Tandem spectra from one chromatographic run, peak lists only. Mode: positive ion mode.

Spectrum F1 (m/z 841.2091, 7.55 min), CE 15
837.5658 ... 52;
834.9045 ... 58;
830.6855 ... 67;
824.9946 ... 79;
823.5513 ... 59;
823.2114 ... 47;
820.3096 ... 60;
811.4112 ... 60;
808.1257 ... 70;
799.2960 ... 52;
791.2035 ... 47;
774.4738 ... 49;
717.9315 ... 89;
699.3826 ... 58;
129.1019 ... 100;
120.0813 ... 52;
86.0960 ... 48;
84.0808 ... 53

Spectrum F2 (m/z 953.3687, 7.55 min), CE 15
953.3716 ... 100;
951.6669 ... 35;
951.4039 ... 27;
951.2835 ... 34;
951.2318 ... 28;
951.1833 ... 24;
950.8606 ... 27;
950.6829 ... 43;
946.2906 ... 28;
941.9954 ... 28;
941.7637 ... 27;
938.1613 ... 49;
932.6752 ... 25;
929.2532 ... 25;
895.6780 ... 27;
824.9940 ... 30;
824.4899 ... 28;
773.9683 ... 29

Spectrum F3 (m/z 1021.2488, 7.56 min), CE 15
1021.2437 ... 100;
1019.7463 ... 13;
1019.5069 ... 19;
1019.2166 ... 19;
1013.9106 ... 14;
1012.9878 ... 15;
1012.6759 ... 12;
1009.4561 ... 15;
1009.1058 ... 16;
1007.8178 ... 23;
1004.4550 ... 18;
1000.7659 ... 12;
955.2084 ... 15;
890.0063 ... 15;
824.9965 ... 13;
824.4880 ... 14;
717.9291 ... 19;
129.1028 ... 13

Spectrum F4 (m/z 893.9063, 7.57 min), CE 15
893.9049 ... 97;
891.9095 ... 53;
890.2698 ... 47;
883.8638 ... 53;
868.8591 ... 100;
868.4429 ... 42;
868.1285 ... 43;
841.4263 ... 42;
841.3986 ... 48;
831.1567 ... 55;
824.4992 ... 69;
794.6903 ... 57;
784.5110 ... 42;
717.9307 ... 59;
717.4247 ... 77;
129.1028 ... 62;
120.0815 ... 50;
84.0809 ... 47

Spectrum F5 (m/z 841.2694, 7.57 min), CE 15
841.2646 ... 78;
839.6259 ... 100;
839.1988 ... 64;
839.1430 ... 71;
838.4424 ... 54;
838.0840 ... 80;
828.2213 ... 53;
827.8766 ... 68;
824.9948 ... 76;
824.4948 ... 94;
819.2325 ... 64;
717.9271 ... 89;
717.4249 ... 65;
699.7224 ... 63;
631.4044 ... 62;
574.8647 ... 53;
129.1023 ... 92;
84.0802 ... 81

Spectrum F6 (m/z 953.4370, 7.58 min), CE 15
953.4315 ... 100;
951.9279 ... 36;
951.7341 ... 24;
951.3558 ... 17;
951.1688 ... 28;
950.8300 ... 28;
950.4128 ... 23;
950.0919 ... 18;
942.4923 ... 29;
942.0470 ... 28;
824.9973 ... 30;
824.4869 ... 25;
717.9297 ... 19;
717.4308 ... 22

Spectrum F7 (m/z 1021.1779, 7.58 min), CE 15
1021.1736 ... 100;
1019.4772 ... 29;
1019.0617 ... 20;
1019.0383 ... 19;
1018.8060 ... 23;
1017.4231 ... 19;
1016.6505 ... 28;
1016.2253 ... 21;
1015.7788 ... 37;
1013.6083 ... 22;
1005.1463 ... 28;
1004.7668 ... 21;
987.1635 ... 19;
975.0245 ... 22;
957.8046 ... 18;
824.9986 ... 25;
824.5008 ... 18;
717.4312 ... 25

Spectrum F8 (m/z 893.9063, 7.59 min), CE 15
893.9119 ... 100;
893.8960 ... 75;
891.8942 ... 54;
891.7902 ... 64;
891.4199 ... 52;
890.6631 ... 52;
890.5888 ... 42;
890.5149 ... 74;
886.7403 ... 41;
886.3610 ... 53;
883.5106 ... 57;
879.3907 ... 46;
872.3972 ... 52;
824.9990 ... 54;
824.4931 ... 75;
773.9724 ... 51;
717.4302 ... 82;
129.1023 ... 45

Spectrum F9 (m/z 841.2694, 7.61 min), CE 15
839.6012 ... 71;
839.2606 ... 58;
839.1932 ... 44;
836.3813 ... 44;
831.2519 ... 50;
824.4998 ... 43;
808.9386 ... 58;
779.2914 ... 43;
773.9777 ... 47;
717.9316 ... 62;
717.4277 ... 83;
699.3949 ... 45;
631.9080 ... 50;
136.0756 ... 45;
129.1025 ... 100;
120.0804 ... 56;
86.0966 ... 63;
84.0804 ... 62

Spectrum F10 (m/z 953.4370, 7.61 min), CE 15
953.4305 ... 100;
951.9207 ... 15;
951.9030 ... 13;
951.7438 ... 16;
951.0715 ... 25;
950.8399 ... 15;
950.7773 ... 17;
948.7053 ... 17;
946.1803 ... 16;
944.5114 ... 17;
824.4882 ... 19;
717.4292 ... 15;
681.4047 ... 16;
129.1018 ... 16

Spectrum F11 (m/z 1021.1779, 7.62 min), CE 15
1021.1656 ... 100;
1019.3393 ... 53;
1018.9554 ... 79;
1017.9255 ... 48;
1017.6337 ... 59;
1016.9343 ... 48;
1015.8369 ... 55;
1014.6782 ... 65;
1013.6942 ... 49;
1013.0891 ... 60;
1004.3070 ... 64;
1003.4470 ... 56;
974.6357 ... 57;
910.4354 ... 48;
845.5192 ... 64;
825.0013 ... 58;
824.4856 ... 47;
717.9273 ... 50

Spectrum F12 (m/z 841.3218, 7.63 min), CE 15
839.4568 ... 100;
838.3781 ... 75;
832.2582 ... 47;
824.4941 ... 60;
810.6820 ... 52;
796.9545 ... 47;
790.4969 ... 61;
768.6707 ... 45;
753.2336 ... 44;
739.7858 ... 46;
737.9706 ... 43;
735.3360 ... 40;
734.2369 ... 39;
718.1239 ... 50;
717.4338 ... 52;
129.1025 ... 74;
120.0811 ... 56;
105.0781 ... 39

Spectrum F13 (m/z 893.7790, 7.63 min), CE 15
893.7878 ... 67;
891.7922 ... 49;
891.6550 ... 49;
891.1281 ... 71;
890.3275 ... 69;
885.4636 ... 54;
883.0841 ... 56;
882.9663 ... 60;
879.7643 ... 45;
878.5524 ... 60;
875.3442 ... 92;
824.4974 ... 52;
772.5346 ... 66;
717.9304 ... 100;
717.4269 ... 85;
699.3915 ... 46;
631.4072 ... 47;
129.1021 ... 65

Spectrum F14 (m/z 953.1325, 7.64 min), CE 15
951.5590 ... 55;
951.2688 ... 67;
951.1553 ... 38;
950.9460 ... 76;
950.7628 ... 43;
950.2733 ... 43;
948.9685 ... 48;
945.3261 ... 44;
941.7556 ... 100;
940.6879 ... 40;
939.3667 ... 43;
892.5709 ... 44;
824.9960 ... 42;
824.4963 ... 50;
800.4590 ... 53;
774.4847 ... 40;
129.1021 ... 53;
120.0799 ... 40

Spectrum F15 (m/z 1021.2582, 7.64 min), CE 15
1021.2546 ... 100;
1018.9561 ... 50;
1018.5072 ... 28;
1018.1517 ... 32;
1017.6105 ... 25;
1014.4570 ... 26;
1014.3394 ... 34;
1009.4584 ... 21;
1009.3945 ... 20;
1001.0765 ... 23;
999.0146 ... 27;
959.5132 ... 18;
953.6023 ... 20;
952.4556 ... 19;
950.2790 ... 21;
928.3891 ... 18;
892.5598 ... 26;
824.4838 ... 20

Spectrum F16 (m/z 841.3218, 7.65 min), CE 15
841.3279 ... 44;
838.2675 ... 44;
838.0001 ... 40;
830.7824 ... 41;
830.0311 ... 39;
827.9357 ... 67;
825.4999 ... 52;
824.9933 ... 49;
824.4978 ... 45;
795.8154 ... 52;
758.2702 ... 45;
754.9930 ... 40;
717.9248 ... 39;
717.4253 ... 53;
129.1019 ... 100;
120.0810 ... 52;
86.0960 ... 49;
84.0809 ... 52

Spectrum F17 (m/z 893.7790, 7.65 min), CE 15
893.7827 ... 100;
892.1893 ... 40;
892.1588 ... 35;
892.0262 ... 36;
890.7131 ... 39;
890.5275 ... 48;
889.3400 ... 36;
884.9297 ... 61;
883.6838 ... 37;
880.0419 ... 43;
851.9639 ... 55;
824.4939 ... 58;
717.9235 ... 35;
717.4235 ... 57;
673.9683 ... 39;
574.8636 ... 48;
129.1026 ... 67;
84.0809 ... 40

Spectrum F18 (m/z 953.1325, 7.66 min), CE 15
951.2046 ... 63;
951.0956 ... 68;
950.3625 ... 92;
942.0099 ... 54;
941.8344 ... 61;
941.7076 ... 62;
940.4208 ... 61;
937.5651 ... 59;
934.0331 ... 68;
917.4958 ... 58;
893.7148 ... 62;
887.8279 ... 65;
824.9930 ... 74;
800.5407 ... 62;
718.2338 ... 100;
717.9202 ... 52;
717.4280 ... 90;
129.1019 ... 62

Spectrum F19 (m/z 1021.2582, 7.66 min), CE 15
1021.2451 ... 100;
1019.7098 ... 27;
1019.0976 ... 21;
1018.8965 ... 21;
1018.1898 ... 21;
1018.0549 ... 36;
1016.6858 ... 18;
1015.3940 ... 18;
1012.2430 ... 43;
1007.4432 ... 19;
1001.9311 ... 24;
998.0677 ... 23;
982.6680 ... 17;
966.8676 ... 26;
965.8998 ... 17;
917.8546 ... 23;
899.7246 ... 18;
717.9341 ... 28

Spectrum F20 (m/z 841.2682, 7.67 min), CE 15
841.2646 ... 73;
839.4233 ... 61;
832.8918 ... 46;
832.1231 ... 45;
829.9998 ... 43;
816.1259 ... 46;
808.9965 ... 41;
802.3316 ... 43;
797.5184 ... 43;
773.9689 ... 49;
764.7599 ... 41;
725.2506 ... 40;
717.9327 ... 79;
717.4257 ... 100;
574.8651 ... 54;
129.1021 ... 51;
120.0817 ... 67;
84.0802 ... 52

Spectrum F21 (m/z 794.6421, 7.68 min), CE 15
793.1236 ... 45;
793.0996 ... 73;
792.9110 ... 72;
792.7390 ... 85;
790.5406 ... 56;
788.8605 ... 50;
784.2950 ... 100;
782.9389 ... 82;
781.5691 ... 51;
771.6114 ... 75;
748.6675 ... 49;
717.9293 ... 81;
717.4284 ... 45;
699.7205 ... 48;
657.6357 ... 54;
129.1012 ... 88;
86.0967 ... 63;
84.0819 ... 53

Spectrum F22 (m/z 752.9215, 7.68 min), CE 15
746.7701 ... 71;
745.4659 ... 45;
742.3819 ... 76;
739.6203 ... 54;
730.2736 ... 82;
728.3738 ... 57;
722.3998 ... 44;
719.2559 ... 68;
717.9251 ... 59;
717.4235 ... 86;
700.1538 ... 45;
647.3365 ... 48;
187.1431 ... 63;
129.1025 ... 100;
120.0802 ... 51;
86.0966 ... 45;
84.0809 ... 71;
84.0440 ... 62

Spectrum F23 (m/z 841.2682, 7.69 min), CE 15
841.2651 ... 36;
832.9601 ... 59;
832.3588 ... 40;
828.2024 ... 35;
825.0005 ... 49;
824.6221 ... 46;
823.8518 ... 36;
822.2382 ... 37;
809.7675 ... 75;
804.0771 ... 47;
795.9783 ... 38;
738.7837 ... 100;
733.7905 ... 36;
717.4294 ... 51;
699.7192 ... 40;
631.9057 ... 39;
129.1022 ... 61;
120.0812 ... 55

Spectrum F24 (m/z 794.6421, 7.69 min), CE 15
793.0745 ... 43;
792.7387 ... 48;
783.7036 ... 45;
778.4872 ... 46;
777.6304 ... 41;
769.3366 ... 49;
764.6243 ... 51;
762.6944 ... 53;
756.2970 ... 56;
755.1803 ... 52;
717.4319 ... 47;
670.4268 ... 44;
639.2672 ... 40;
136.0741 ... 41;
129.1026 ... 53;
120.0807 ... 100;
86.0969 ... 47;
84.0811 ... 68

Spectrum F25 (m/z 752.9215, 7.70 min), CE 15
748.2017 ... 78;
742.0693 ... 50;
740.9638 ... 79;
740.5607 ... 53;
725.1597 ... 99;
717.4309 ... 71;
681.9487 ... 42;
674.6835 ... 87;
674.6246 ... 45;
663.3600 ... 42;
631.9110 ... 45;
614.9444 ... 58;
549.9992 ... 58;
136.0761 ... 83;
129.1022 ... 84;
120.0813 ... 100;
86.0966 ... 46;
84.0809 ... 53

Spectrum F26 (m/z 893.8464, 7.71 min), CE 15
887.3481 ... 64;
884.3939 ... 60;
883.0251 ... 75;
878.4318 ... 100;
870.3136 ... 66;
869.4927 ... 58;
863.1930 ... 60;
861.8492 ... 61;
853.2695 ... 70;
837.1725 ... 81;
819.3572 ... 78;
803.6343 ... 75;
801.0892 ... 94;
800.8430 ... 70;
793.4254 ... 95;
784.3217 ... 60;
782.5955 ... 63;
129.1028 ... 68

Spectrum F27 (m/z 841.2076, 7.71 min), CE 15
839.6301 ... 29;
838.6246 ... 48;
838.3124 ... 100;
838.2879 ... 33;
834.5903 ... 54;
834.1924 ... 35;
833.8644 ... 58;
827.9008 ... 38;
824.5112 ... 32;
824.4902 ... 31;
801.1254 ... 31;
800.1132 ... 39;
717.9300 ... 38;
693.3830 ... 32;
136.0754 ... 36;
129.1021 ... 75;
120.0812 ... 35;
84.0798 ... 40

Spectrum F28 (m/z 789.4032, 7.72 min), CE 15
785.8029 ... 59;
784.7433 ... 37;
783.4106 ... 44;
780.0672 ... 54;
776.5363 ... 45;
765.0081 ... 75;
755.1090 ... 75;
745.9950 ... 42;
741.0546 ... 58;
729.7454 ... 39;
707.0701 ... 50;
704.4572 ... 53;
695.0366 ... 40;
676.5073 ... 100;
638.4631 ... 37;
136.0751 ... 48;
129.1019 ... 64;
84.0796 ... 42

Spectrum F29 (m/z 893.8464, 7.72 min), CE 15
893.8452 ... 54;
891.9178 ... 87;
891.1345 ... 56;
890.8492 ... 85;
889.9680 ... 96;
884.2778 ... 56;
882.4081 ... 71;
881.6978 ... 59;
877.8256 ... 61;
871.0470 ... 58;
870.1168 ... 71;
863.2271 ... 54;
856.8989 ... 92;
825.0006 ... 54;
797.2310 ... 73;
717.4210 ... 55;
129.1019 ... 58;
120.0803 ... 100

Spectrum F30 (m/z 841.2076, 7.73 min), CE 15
839.4400 ... 60;
838.7043 ... 45;
838.0286 ... 44;
837.3323 ... 70;
829.9463 ... 40;
829.2623 ... 40;
828.5623 ... 41;
827.8104 ... 48;
827.4519 ... 54;
773.9724 ... 47;
717.9264 ... 44;
717.4282 ... 83;
670.5980 ... 44;
136.0753 ... 44;
129.1029 ... 100;
120.0803 ... 70;
86.0966 ... 68;
84.0802 ... 45

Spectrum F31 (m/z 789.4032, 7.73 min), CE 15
787.6812 ... 100;
781.5211 ... 57;
781.3178 ... 54;
773.8661 ... 55;
760.6027 ... 55;
758.8551 ... 78;
756.5543 ... 46;
755.0902 ... 97;
736.8226 ... 65;
724.1949 ... 86;
708.1980 ... 42;
704.4774 ... 50;
686.7347 ... 65;
672.9020 ... 56;
601.3303 ... 45;
129.1021 ... 70;
120.0805 ... 48;
86.0961 ... 41

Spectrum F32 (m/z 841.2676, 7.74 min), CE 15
839.4377 ... 90;
835.0329 ... 100;
833.7747 ... 99;
819.5911 ... 60;
818.5988 ... 60;
810.5746 ... 61;
807.6789 ... 63;
789.2366 ... 83;
788.9376 ... 63;
778.4329 ... 75;
770.3535 ... 79;
759.8636 ... 79;
753.1916 ... 78;
747.4110 ... 66;
747.3019 ... 98;
723.4736 ... 82;
94.9428 ... 64;
84.0806 ... 60

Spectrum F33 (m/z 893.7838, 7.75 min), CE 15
893.7828 ... 91;
892.0518 ... 42;
891.6255 ... 56;
891.6041 ... 71;
891.4853 ... 69;
891.4694 ... 61;
891.4164 ... 55;
889.9243 ... 75;
889.0049 ... 44;
880.3591 ... 47;
879.6501 ... 52;
870.7233 ... 54;
848.7749 ... 100;
843.2853 ... 62;
831.8873 ... 57;
818.2986 ... 47;
717.4294 ... 56;
129.1028 ... 43

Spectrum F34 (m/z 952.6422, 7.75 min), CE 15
950.6703 ... 61;
950.4085 ... 85;
949.7045 ... 67;
949.6321 ... 99;
949.2554 ... 89;
947.2947 ... 69;
945.1909 ... 66;
944.8355 ... 73;
942.7140 ... 100;
940.5531 ... 89;
939.7638 ... 67;
933.4279 ... 86;
929.3699 ... 64;
900.5037 ... 71;
861.9869 ... 68;
857.6091 ... 68;
823.5535 ... 61;
812.5107 ... 76

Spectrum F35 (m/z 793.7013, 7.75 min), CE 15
791.1724 ... 50;
784.8779 ... 74;
781.9974 ... 100;
778.6096 ... 44;
773.1246 ... 63;
765.8901 ... 54;
762.4689 ... 46;
758.8666 ... 50;
755.9673 ... 45;
740.2324 ... 56;
735.5590 ... 51;
734.8560 ... 64;
731.3203 ... 67;
717.9258 ... 57;
136.0752 ... 45;
129.1023 ... 87;
120.0812 ... 63;
84.0813 ... 96

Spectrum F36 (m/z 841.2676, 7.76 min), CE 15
839.0428 ... 67;
838.8212 ... 43;
838.1968 ... 48;
826.5308 ... 43;
823.5491 ... 42;
818.5021 ... 43;
803.0588 ... 52;
798.8694 ... 50;
788.1243 ... 63;
786.3246 ... 42;
785.7487 ... 43;
781.0504 ... 47;
778.9454 ... 46;
699.3900 ... 49;
686.2913 ... 69;
129.1019 ... 100;
120.0811 ... 86;
84.0803 ... 46

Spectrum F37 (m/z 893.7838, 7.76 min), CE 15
893.7921 ... 75;
891.4658 ... 72;
890.4733 ... 44;
890.0265 ... 41;
889.5983 ... 54;
888.1786 ... 66;
887.9238 ... 51;
887.9028 ... 65;
883.5369 ... 65;
883.1431 ... 49;
881.9140 ... 55;
875.6575 ... 69;
870.0654 ... 100;
859.6111 ... 45;
733.7568 ... 44;
717.9318 ... 40;
129.1024 ... 87;
84.0814 ... 41

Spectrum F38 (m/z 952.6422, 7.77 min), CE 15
951.0200 ... 46;
950.8688 ... 51;
950.0822 ... 50;
949.9669 ... 57;
948.9449 ... 50;
948.3962 ... 49;
943.6999 ... 49;
942.2832 ... 70;
942.1411 ... 58;
941.4045 ... 70;
940.4879 ... 45;
940.4034 ... 59;
936.3635 ... 100;
922.7098 ... 48;
920.9871 ... 44;
894.3764 ... 77;
842.2094 ... 52;
825.0007 ... 45

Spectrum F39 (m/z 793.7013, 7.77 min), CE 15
791.7087 ... 54;
786.7474 ... 56;
779.2557 ... 70;
773.1016 ... 65;
760.3394 ... 57;
757.3264 ... 60;
752.8078 ... 42;
738.9771 ... 39;
738.1600 ... 49;
732.3998 ... 38;
717.9280 ... 43;
716.8264 ... 43;
574.8652 ... 48;
136.0762 ... 60;
129.1025 ... 100;
120.0805 ... 60;
86.0977 ... 40;
84.0815 ... 57

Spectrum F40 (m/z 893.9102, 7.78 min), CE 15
892.1461 ... 98;
890.0893 ... 65;
884.7848 ... 72;
879.3282 ... 90;
872.5724 ... 76;
854.5040 ... 94;
853.9020 ... 95;
853.1811 ... 69;
850.6277 ... 84;
849.9314 ... 68;
839.5499 ... 84;
834.5989 ... 77;
823.7375 ... 68;
775.8585 ... 98;
767.4568 ... 68;
767.2161 ... 92;
564.2421 ... 71;
129.1019 ... 100

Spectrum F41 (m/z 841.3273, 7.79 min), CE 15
839.4369 ... 60;
839.3123 ... 41;
835.5323 ... 40;
834.4703 ... 40;
828.1521 ... 42;
824.9935 ... 39;
821.1641 ... 58;
815.1057 ... 70;
813.9814 ... 50;
796.0123 ... 40;
778.9628 ... 54;
775.1921 ... 47;
750.2877 ... 65;
620.8502 ... 36;
129.1019 ... 100;
120.0813 ... 41;
86.0962 ... 66;
84.0808 ... 45

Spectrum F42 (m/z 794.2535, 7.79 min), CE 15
792.7493 ... 55;
791.8514 ... 61;
783.6901 ... 51;
783.3248 ... 55;
780.6796 ... 55;
777.2427 ... 51;
776.4093 ... 64;
775.5511 ... 50;
775.1796 ... 57;
770.7114 ... 54;
766.0985 ... 56;
750.3292 ... 58;
639.9409 ... 54;
136.0753 ... 75;
129.1024 ... 100;
120.0807 ... 89;
86.0967 ... 74;
84.0805 ... 50

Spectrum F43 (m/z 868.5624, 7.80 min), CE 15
866.8314 ... 87;
865.1312 ... 76;
863.6819 ... 97;
858.6515 ... 92;
852.6184 ... 56;
850.8704 ... 64;
840.2329 ... 58;
839.9697 ... 58;
835.3156 ... 54;
832.4069 ... 63;
795.7974 ... 55;
735.0140 ... 62;
708.3263 ... 100;
694.4485 ... 76;
691.5574 ... 66;
672.6429 ... 67;
136.0763 ... 62;
120.0807 ... 82

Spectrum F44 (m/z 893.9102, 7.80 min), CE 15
891.3350 ... 43;
891.1046 ... 73;
890.0179 ... 59;
889.9671 ... 44;
883.1757 ... 45;
881.8253 ... 47;
878.2089 ... 67;
870.2894 ... 50;
868.4028 ... 44;
865.5649 ... 63;
861.8852 ... 44;
853.6972 ... 50;
842.1864 ... 100;
727.1128 ... 46;
717.9321 ... 47;
129.1021 ... 88;
120.0808 ... 62;
84.0812 ... 49

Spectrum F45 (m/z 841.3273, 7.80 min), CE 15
841.3184 ... 72;
838.9559 ... 100;
838.3619 ... 67;
838.0832 ... 53;
838.0643 ... 84;
836.1378 ... 52;
835.9482 ... 50;
833.6685 ... 91;
826.1455 ... 57;
824.8432 ... 50;
817.1511 ... 85;
810.8238 ... 67;
798.0168 ... 81;
774.6683 ... 54;
136.0758 ... 57;
129.1021 ... 80;
86.0968 ... 64;
84.0797 ... 83

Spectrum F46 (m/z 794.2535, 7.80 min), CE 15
789.7954 ... 42;
780.8070 ... 35;
757.0013 ... 47;
755.5287 ... 42;
746.5698 ... 57;
745.3740 ... 36;
738.0411 ... 50;
735.3773 ... 36;
718.0665 ... 36;
717.4316 ... 47;
701.0562 ... 54;
699.3805 ... 41;
645.1786 ... 44;
136.0748 ... 39;
129.1027 ... 95;
120.0802 ... 100;
86.0967 ... 59;
84.0804 ... 47

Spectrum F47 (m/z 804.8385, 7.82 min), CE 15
802.3242 ... 64;
801.2509 ... 88;
795.8954 ... 80;
789.5341 ... 71;
787.8845 ... 99;
781.5696 ... 100;
781.5208 ... 69;
778.6813 ... 65;
778.4194 ... 69;
770.9178 ... 99;
769.4297 ... 67;
742.1111 ... 85;
735.8057 ... 78;
726.0726 ... 81;
669.3053 ... 76;
93.9079 ... 79;
89.0130 ... 67;
53.9298 ... 67

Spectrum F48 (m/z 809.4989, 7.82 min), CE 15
804.1735 ... 42;
798.7905 ... 83;
797.0745 ... 46;
795.2204 ... 51;
792.1476 ... 46;
781.4042 ... 57;
774.2911 ... 48;
770.4980 ... 59;
742.1617 ... 72;
740.9395 ... 48;
718.3813 ... 47;
709.2169 ... 46;
599.3081 ... 47;
136.0764 ... 100;
129.1029 ... 79;
120.0814 ... 69;
86.0967 ... 54;
84.0810 ... 63

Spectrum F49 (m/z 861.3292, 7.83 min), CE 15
858.4806 ... 78;
856.9471 ... 96;
855.9399 ... 77;
844.8137 ... 100;
842.3059 ... 63;
828.9647 ... 95;
819.3331 ... 90;
813.6968 ... 64;
807.4001 ... 64;
806.1092 ... 57;
775.9525 ... 64;
738.3701 ... 78;
725.4659 ... 60;
692.3334 ... 56;
152.8899 ... 76;
136.0758 ... 54;
129.1032 ... 87;
86.0970 ... 58

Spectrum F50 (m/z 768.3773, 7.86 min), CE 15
765.5432 ... 72;
764.8192 ... 59;
763.4677 ... 54;
760.4889 ... 74;
752.3535 ... 54;
750.9535 ... 50;
718.5417 ... 89;
711.0410 ... 51;
705.4849 ... 66;
697.7496 ... 96;
697.3625 ... 47;
688.6295 ... 60;
136.0743 ... 73;
129.1015 ... 100;
120.0807 ... 77;
110.0711 ... 56;
84.0809 ... 95;
70.0649 ... 68

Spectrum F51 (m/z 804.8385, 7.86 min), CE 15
803.3013 ... 100;
801.9927 ... 37;
801.6025 ... 73;
798.7529 ... 51;
798.0374 ... 62;
796.5706 ... 53;
771.8813 ... 41;
761.1559 ... 54;
739.7778 ... 41;
681.1392 ... 41;
641.6254 ... 49;
136.0769 ... 49;
129.1016 ... 74;
120.0803 ... 49;
110.0708 ... 53;
86.0969 ... 36;
84.0802 ... 74;
80.9025 ... 50

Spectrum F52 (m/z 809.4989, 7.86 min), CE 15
805.3574 ... 52;
798.4936 ... 53;
796.6199 ... 63;
790.8380 ... 91;
783.5502 ... 50;
780.9396 ... 57;
774.1214 ... 78;
772.3612 ... 97;
768.8829 ... 57;
757.3763 ... 84;
741.2029 ... 50;
740.3700 ... 62;
136.0754 ... 73;
129.1023 ... 100;
120.0809 ... 96;
110.0706 ... 50;
86.0966 ... 60;
84.0813 ... 73

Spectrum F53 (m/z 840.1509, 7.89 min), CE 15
832.4445 ... 54;
832.2601 ... 59;
830.1200 ... 54;
823.8176 ... 59;
823.4327 ... 44;
808.6121 ... 52;
802.2158 ... 44;
780.9293 ... 46;
762.6705 ... 48;
721.8203 ... 53;
690.4194 ... 78;
624.7033 ... 79;
309.9612 ... 72;
136.0761 ... 69;
129.1019 ... 100;
120.0822 ... 67;
86.0964 ... 58;
84.0808 ... 66

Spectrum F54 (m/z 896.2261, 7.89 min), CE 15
894.6035 ... 91;
893.9084 ... 62;
893.3389 ... 67;
889.8192 ... 43;
889.1078 ... 47;
889.0839 ... 100;
887.8970 ... 73;
887.4589 ... 43;
885.9429 ... 44;
881.3398 ... 65;
876.9766 ... 63;
837.5891 ... 78;
817.1302 ... 45;
815.6074 ... 53;
719.1742 ... 94;
136.0751 ... 46;
129.1035 ... 76;
120.0809 ... 52

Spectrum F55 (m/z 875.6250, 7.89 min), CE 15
873.8668 ... 66;
873.7439 ... 76;
863.2705 ... 59;
862.9747 ... 77;
856.6237 ... 100;
836.1058 ... 70;
817.9478 ... 61;
808.7972 ... 75;
782.1188 ... 64;
757.1218 ... 66;
740.1968 ... 100;
696.7512 ... 81;
136.0763 ... 71;
129.1019 ... 95;
120.0811 ... 89;
110.0719 ... 60;
86.0957 ... 70;
84.0805 ... 71

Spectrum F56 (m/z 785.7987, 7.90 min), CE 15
776.7271 ... 43;
776.0022 ... 45;
763.8477 ... 67;
763.6069 ... 51;
754.3814 ... 56;
749.2814 ... 54;
746.8213 ... 45;
745.0468 ... 70;
740.0023 ... 53;
716.3192 ... 80;
703.6836 ... 63;
672.3299 ... 51;
136.0744 ... 100;
129.1023 ... 96;
120.0809 ... 80;
118.8701 ... 75;
110.0717 ... 47;
84.0805 ... 59

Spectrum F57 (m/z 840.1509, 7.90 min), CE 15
838.4233 ... 51;
837.5560 ... 56;
836.7405 ... 52;
833.8090 ... 54;
833.0812 ... 60;
831.0355 ... 59;
817.9988 ... 94;
814.7149 ... 63;
792.2649 ... 72;
773.8326 ... 75;
724.5415 ... 52;
653.5013 ... 63;
619.8362 ... 80;
129.1021 ... 64;
120.0809 ... 58;
110.0705 ... 55;
86.0963 ... 100;
84.0800 ... 67

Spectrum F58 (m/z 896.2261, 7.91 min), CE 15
893.4635 ... 59;
880.3990 ... 98;
870.6994 ... 69;
865.1747 ... 63;
858.6569 ... 60;
854.2973 ... 56;
850.8700 ... 49;
826.7068 ... 55;
785.7916 ... 68;
752.4796 ... 75;
717.9072 ... 55;
656.1256 ... 46;
637.9424 ... 44;
136.0755 ... 58;
129.1021 ... 100;
120.0806 ... 80;
110.0721 ... 60;
86.0960 ... 59

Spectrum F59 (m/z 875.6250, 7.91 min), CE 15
871.7148 ... 85;
871.1223 ... 100;
868.6980 ... 79;
864.2081 ... 64;
861.7620 ... 57;
861.7172 ... 52;
858.7843 ... 59;
857.0977 ... 49;
850.9723 ... 58;
841.5139 ... 88;
790.0479 ... 47;
775.3860 ... 49;
770.6945 ... 51;
737.7747 ... 51;
136.0752 ... 90;
129.1018 ... 56;
120.0797 ... 46;
84.0802 ... 48

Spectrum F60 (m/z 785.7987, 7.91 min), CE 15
782.9515 ... 42;
781.3497 ... 47;
776.0514 ... 44;
769.4969 ... 52;
756.6823 ... 41;
748.6989 ... 100;
738.0348 ... 55;
735.9875 ... 55;
726.2610 ... 40;
709.5994 ... 75;
689.2114 ... 50;
677.5246 ... 63;
136.0752 ... 82;
129.1026 ... 85;
120.0816 ... 74;
110.0714 ... 41;
86.0962 ... 56;
84.0810 ... 46

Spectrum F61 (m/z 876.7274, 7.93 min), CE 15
875.0336 ... 50;
873.9632 ... 52;
859.4562 ... 97;
848.4716 ... 60;
847.9526 ... 100;
839.8322 ... 51;
836.7132 ... 50;
835.5738 ... 96;
824.9106 ... 84;
808.6077 ... 64;
799.6921 ... 61;
797.2736 ... 48;
792.4232 ... 54;
773.1751 ... 68;
715.9417 ... 57;
136.0748 ... 85;
129.1019 ... 61;
120.0812 ... 61

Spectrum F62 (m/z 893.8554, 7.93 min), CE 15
893.8598 ... 43;
892.3013 ... 44;
891.9760 ... 100;
883.3298 ... 53;
881.5561 ... 51;
868.9178 ... 55;
852.6908 ... 68;
843.9219 ... 40;
828.0538 ... 54;
827.4360 ... 52;
806.9281 ... 60;
782.6328 ... 52;
744.6032 ... 46;
721.5617 ... 57;
136.0754 ... 51;
129.1015 ... 63;
120.0813 ... 58;
86.0960 ... 48

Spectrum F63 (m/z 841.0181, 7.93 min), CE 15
838.6635 ... 51;
838.4648 ... 66;
837.3966 ... 51;
837.2866 ... 100;
836.9591 ... 56;
828.3408 ... 53;
824.7646 ... 67;
810.2579 ... 53;
794.2023 ... 55;
788.0737 ... 67;
735.1401 ... 54;
669.6995 ... 63;
136.0740 ... 79;
129.1021 ... 97;
120.0811 ... 76;
110.0709 ... 52;
86.0960 ... 76;
84.0808 ... 71

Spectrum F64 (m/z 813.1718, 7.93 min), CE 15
806.1638 ... 61;
802.7729 ... 64;
793.8419 ... 52;
787.4706 ... 52;
786.8750 ... 54;
779.9055 ... 61;
779.6327 ... 51;
769.7809 ... 48;
768.6638 ... 55;
699.5332 ... 76;
682.5355 ... 73;
679.8534 ... 64;
136.0738 ... 49;
129.1025 ... 84;
120.0802 ... 52;
86.0962 ... 100;
84.0799 ... 71;
70.0660 ... 47

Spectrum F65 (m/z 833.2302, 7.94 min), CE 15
822.2189 ... 41;
821.7964 ... 70;
820.5812 ... 60;
820.2932 ... 42;
817.8037 ... 69;
795.4949 ... 58;
792.7441 ... 55;
789.7791 ... 97;
777.4025 ... 44;
750.3272 ... 69;
709.5027 ... 87;
707.8021 ... 56;
672.6981 ... 46;
162.0155 ... 59;
136.0750 ... 100;
129.1015 ... 80;
120.0798 ... 94;
110.0711 ... 42

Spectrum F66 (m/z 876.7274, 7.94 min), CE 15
874.6766 ... 50;
874.2800 ... 47;
873.5436 ... 44;
867.3521 ... 55;
860.3914 ... 68;
855.9703 ... 46;
829.0238 ... 60;
827.0739 ... 75;
826.7313 ... 76;
825.8049 ... 67;
815.0685 ... 53;
813.2950 ... 55;
803.0328 ... 48;
799.9247 ... 67;
787.6284 ... 100;
784.7215 ... 48;
780.5066 ... 65;
136.0755 ... 50

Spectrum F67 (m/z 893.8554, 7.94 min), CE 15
890.6084 ... 79;
887.5179 ... 81;
887.1508 ... 77;
880.8906 ... 81;
875.3964 ... 57;
869.9717 ... 61;
868.5443 ... 70;
866.4385 ... 56;
862.5289 ... 71;
837.2458 ... 100;
827.4949 ... 55;
823.4764 ... 52;
822.7548 ... 58;
136.0750 ... 80;
129.1027 ... 91;
120.0803 ... 83;
86.0970 ... 83;
84.0804 ... 79

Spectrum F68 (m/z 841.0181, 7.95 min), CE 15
832.6634 ... 46;
825.0181 ... 56;
823.8905 ... 53;
822.4819 ... 78;
810.1910 ... 50;
799.8167 ... 80;
791.9460 ... 49;
785.9926 ... 54;
781.5616 ... 51;
765.0701 ... 64;
762.7779 ... 53;
749.3130 ... 46;
744.5206 ... 45;
698.7987 ... 100;
129.1022 ... 76;
120.0811 ... 85;
84.0804 ... 93;
70.0651 ... 61

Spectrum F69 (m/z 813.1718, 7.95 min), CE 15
810.7589 ... 50;
807.5834 ... 44;
804.9846 ... 43;
804.7560 ... 75;
803.2747 ... 59;
799.5933 ... 56;
798.2606 ... 48;
773.3342 ... 46;
772.6994 ... 67;
708.3330 ... 51;
687.8522 ... 49;
136.0757 ... 72;
129.1015 ... 65;
120.0804 ... 76;
110.0712 ... 44;
86.0969 ... 51;
84.0813 ... 100;
70.0652 ... 74

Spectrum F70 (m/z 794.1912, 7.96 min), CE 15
791.0443 ... 69;
775.1043 ... 49;
750.2854 ... 83;
744.5987 ... 51;
730.8594 ... 63;
727.3171 ... 84;
724.8835 ... 46;
697.8921 ... 77;
234.0708 ... 51;
139.0040 ... 49;
136.0757 ... 52;
129.1019 ... 100;
120.0812 ... 53;
86.0963 ... 57;
84.0802 ... 50;
74.9283 ... 59;
70.0646 ... 48;
66.9314 ... 83

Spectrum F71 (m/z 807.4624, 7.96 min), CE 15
792.7053 ... 61;
781.4987 ... 68;
780.9606 ... 92;
763.9638 ... 78;
762.7078 ... 82;
761.0847 ... 86;
759.0076 ... 70;
701.4684 ... 65;
694.7138 ... 52;
631.5657 ... 51;
606.6125 ... 100;
136.0760 ... 77;
129.1036 ... 93;
120.0799 ... 73;
113.0424 ... 72;
110.0701 ... 65;
86.0961 ... 56;
70.0654 ... 67

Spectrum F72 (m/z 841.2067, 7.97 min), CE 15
839.3740 ... 38;
839.2299 ... 76;
837.9621 ... 41;
836.8296 ... 41;
832.0648 ... 39;
828.0800 ... 58;
826.7150 ... 59;
824.4907 ... 40;
815.4617 ... 51;
809.9699 ... 37;
801.7555 ... 71;
785.3805 ... 85;
698.2173 ... 73;
136.0745 ... 48;
129.1017 ... 100;
120.0792 ... 46;
86.0953 ... 47;
84.0802 ... 47

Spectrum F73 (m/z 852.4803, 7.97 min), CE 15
850.9262 ... 50;
850.4686 ... 40;
830.8686 ... 92;
827.6412 ... 72;
825.8238 ... 51;
823.4340 ... 40;
821.2662 ... 87;
807.8668 ... 55;
804.9307 ... 41;
787.7833 ... 41;
767.0644 ... 57;
756.6702 ... 46;
753.4820 ... 52;
743.2300 ... 44;
136.0755 ... 61;
129.1015 ... 100;
86.0963 ... 87;
84.0818 ... 73

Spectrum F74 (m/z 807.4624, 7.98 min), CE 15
805.5428 ... 66;
802.1265 ... 58;
793.2701 ... 60;
778.0093 ... 50;
768.2393 ... 53;
754.2469 ... 51;
731.0052 ... 79;
729.5146 ... 100;
703.6281 ... 53;
701.9879 ... 50;
684.3647 ... 53;
136.0759 ... 69;
129.1020 ... 68;
120.0801 ... 99;
110.0712 ... 52;
86.0961 ... 70;
84.0807 ... 80;
70.0660 ... 52

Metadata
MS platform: Waters SYNAPT G2-S
